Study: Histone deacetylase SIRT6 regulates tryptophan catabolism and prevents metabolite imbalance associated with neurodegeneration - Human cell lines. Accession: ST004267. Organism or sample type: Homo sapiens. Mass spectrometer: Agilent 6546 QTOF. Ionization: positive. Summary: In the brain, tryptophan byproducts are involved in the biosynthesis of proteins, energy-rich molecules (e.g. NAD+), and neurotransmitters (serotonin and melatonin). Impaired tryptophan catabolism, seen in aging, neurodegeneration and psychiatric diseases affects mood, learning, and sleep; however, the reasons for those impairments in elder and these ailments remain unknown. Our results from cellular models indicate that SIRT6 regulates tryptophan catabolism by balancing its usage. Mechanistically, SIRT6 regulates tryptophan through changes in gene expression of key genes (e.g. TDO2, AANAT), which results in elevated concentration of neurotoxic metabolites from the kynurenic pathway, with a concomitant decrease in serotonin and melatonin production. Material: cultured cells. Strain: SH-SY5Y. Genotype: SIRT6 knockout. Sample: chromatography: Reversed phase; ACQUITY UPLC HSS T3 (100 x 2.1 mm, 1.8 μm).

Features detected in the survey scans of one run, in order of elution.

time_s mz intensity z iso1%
121 744.081 7.2e4 1 24
121 187.107 6.0e4 - -
121 810.027 4.5e4 - -
121 210.089 4.0e4 - -
121 232.025 4.0e4 - -
121 280.091 4.0e4 - -
121 372.544 3.9e4 - -
121 383.535 3.3e4 - -
121 366.223 3.2e4 - -
121 104.070 2.5e4 - -
121 222.029 2.4e4 - -
121 317.200 2.3e4 - -
121 149.064 2.2e4 - -
121 867.986 2.2e4 - -
121 698.034 1.6e4 - -
121 151.084 1.6e4 - -
121 741.999 1.6e4 - -
122 653.888 1.3e5 1 14
122 466.013 1.1e5 1 14
122 487.994 8.6e4 1 13
122 444.031 8.0e4 - -
122 175.119 7.3e4 - -
122 170.117 6.5e4 - -
122 217.118 6.4e4 - -
122 200.139 5.5e4 - -
122 122.081 4.1e4 - -
122 509.976 4.1e4 - -
122 255.145 3.5e4 - -
122 197.005 3.4e4 - -
122 218.987 3.2e4 - -
122 669.862 2.9e4 - -
122 281.062 2.3e4 - -
122 106.026 2.3e4 - -
122 771.803 2.2e4 - -
122 270.058 1.9e4 - -
122 181.108 1.9e4 - -
122 720.017 1.7e4 - -
122 747.963 1.6e4 - -
122 727.820 1.6e4 - -
123 138.906 1.4e5 - -
123 146.117 1.2e5 - -
123 82.945 1.0e5 - -
123 140.903 1.0e5 - -
123 191.040 6.7e4 1 12
123 150.077 6.3e4 - -
123 196.865 6.1e4 - -
123 148.042 5.7e4 - -
123 711.847 5.7e4 1 16
123 198.862 5.4e4 - -
123 102.091 5.2e4 - -
123 256.820 4.7e4 - -
123 254.823 4.1e4 - -
123 102.055 4.1e4 - -
123 150.112 3.8e4 - -
123 106.050 3.8e4 - -
123 148.004 2.8e4 - -
123 264.013 2.7e4 - -
123 258.818 2.4e4 - -
123 314.779 2.3e4 - -
123 769.805 2.3e4 - -
123 164.920 2.0e4 - -
123 721.002 2.0e4 - -
123 200.859 2.0e4 - -
123 206.894 1.9e4 - -
123 260.196 1.9e4 - -
123 246.181 1.9e4 - -
123 142.900 1.7e4 - -
123 154.880 1.6e4 - -
123 126.054 1.6e4 - -
123 141.006 1.6e4 - -
125 293.170 8.7e4 - -
125 146.165 8.6e4 - -
125 98.021 3.5e4 - -
125 620.934 3.2e4 - -
125 142.938 3.1e4 - -
125 90.976 2.9e4 - -
125 527.954 2.3e4 - -
125 248.998 2.2e4 - -
125 261.011 2.2e4 - -
125 640.853 1.6e4 - -
126 369.006 1.3e5 - -
126 325.043 1.0e5 - -
126 245.113 1.0e5 - -
126 216.030 9.1e4 - -
126 199.032 8.6e4 - -
126 132.065 7.2e4 - -
126 189.073 6.5e4 - -
126 371.112 6.3e4 - -
126 177.050 4.4e4 - -
126 606.919 3.3e4 - -
126 124.038 3.2e4 - -
126 505.973 2.1e4 - -
126 151.035 2.0e4 - -
126 279.229 2.0e4 - -
126 377.202 2.0e4 - -
126 329.193 1.8e4 - -
127 766.038 8.4e4 - -
127 899.028 8.0e4 - -
127 877.046 6.5e4 - -
127 304.161 6.2e4 - -
127 397.165 4.0e4 - -
127 277.103 3.7e4 - -
127 248.076 3.6e4 - -
127 180.069 2.2e4 - -
128 157.011 1.1e5 - -
128 178.992 7.7e4 - -
128 178.086 7.1e4 - -
128 246.144 3.5e4 - -
128 716.067 2.7e4 - -
128 442.121 2.1e4 - -
128 203.102 1.7e4 - -
130 608.040 1.4e5 - -
130 939.594 1.1e5 - -
130 619.031 1.0e5 - -
130 702.071 1.0e5 - -
130 928.603 9.6e4 - -
130 950.586 8.3e4 - -
130 608.542 5.1e4 - -
130 694.084 4.8e4 - -
130 564.049 4.4e4 - -
130 102.999 3.1e4 - -
130 198.096 2.8e4 - -
130 391.193 2.7e4 - -
130 784.065 2.3e4 - -
131 130.086 1.2e5 - -
131 119.082 9.6e4 - -
131 217.129 7.4e4 - -
131 162.050 6.5e4 - -
131 186.112 5.6e4 - -
131 612.070 3.2e4 - -
131 230.113 2.4e4 - -
131 590.088 2.3e4 - -
132 360.083 1.1e5 - -
132 145.133 8.1e4 - -
132 146.092 7.5e4 - -
132 168.065 7.4e4 - -
132 158.117 3.7e4 - -
132 219.133 2.5e4 - -
132 276.119 2.1e4 - -
133 189.087 9.9e4 - -
133 179.048 7.0e4 - -
133 331.132 4.8e4 - -
133 627.173 4.6e4 1 29
133 436.149 2.9e4 - -
133 262.128 2.0e4 - -
133 370.160 1.8e4 - -
135 156.077 1.4e5 1 8
135 261.144 1.3e5 1 14
135 320.090 1.1e5 1 16
135 350.191 6.8e4 - -
135 307.150 6.2e4 - -
135 400.171 5.7e4 - -
135 629.160 5.4e4 1 24
135 915.171 4.5e4 1 38
135 183.093 3.9e4 - -
135 260.160 3.8e4 - -
135 389.203 3.1e4 - -
135 312.111 2.8e4 - -
135 311.124 2.7e4 - -
135 565.191 2.4e4 - -
135 320.181 2.4e4 - -
135 152.070 2.3e4 - -
135 415.164 2.3e4 - -
135 405.143 2.3e4 - -
135 357.129 2.2e4 - -
135 368.148 2.1e4 - -
135 186.058 2.1e4 - -
135 439.182 2.0e4 - -
135 612.180 1.9e4 - -
135 375.223 1.7e4 - -
135 281.152 1.6e4 - -
135 194.084 1.6e4 - -
136 942.223 1.1e5 1 49
136 453.170 7.3e4 1 20
136 213.123 7.3e4 - -
136 198.087 6.9e4 - -
136 689.075 6.7e4 1 26
136 123.044 4.1e4 - -
136 322.106 3.8e4 - -
136 653.129 3.7e4 - -
136 503.149 3.2e4 - -
136 208.063 3.0e4 - -
136 269.088 2.8e4 - -
136 401.213 2.7e4 - -
136 324.128 2.7e4 - -
136 175.107 2.7e4 - -
136 651.140 2.7e4 - -
136 321.165 2.6e4 - -
136 436.192 2.4e4 - -
136 657.053 1.7e4 - -
136 201.123 1.6e4 - -
137 294.154 1.4e5 1 18
137 380.111 1.0e5 1 16
137 215.016 8.2e4 - -
137 247.128 5.9e4 - -
137 141.016 5.8e4 - -
137 937.152 4.2e4 1 38
137 966.219 4.0e4 1 38
137 310.176 3.9e4 - -
137 964.205 3.9e4 1 48
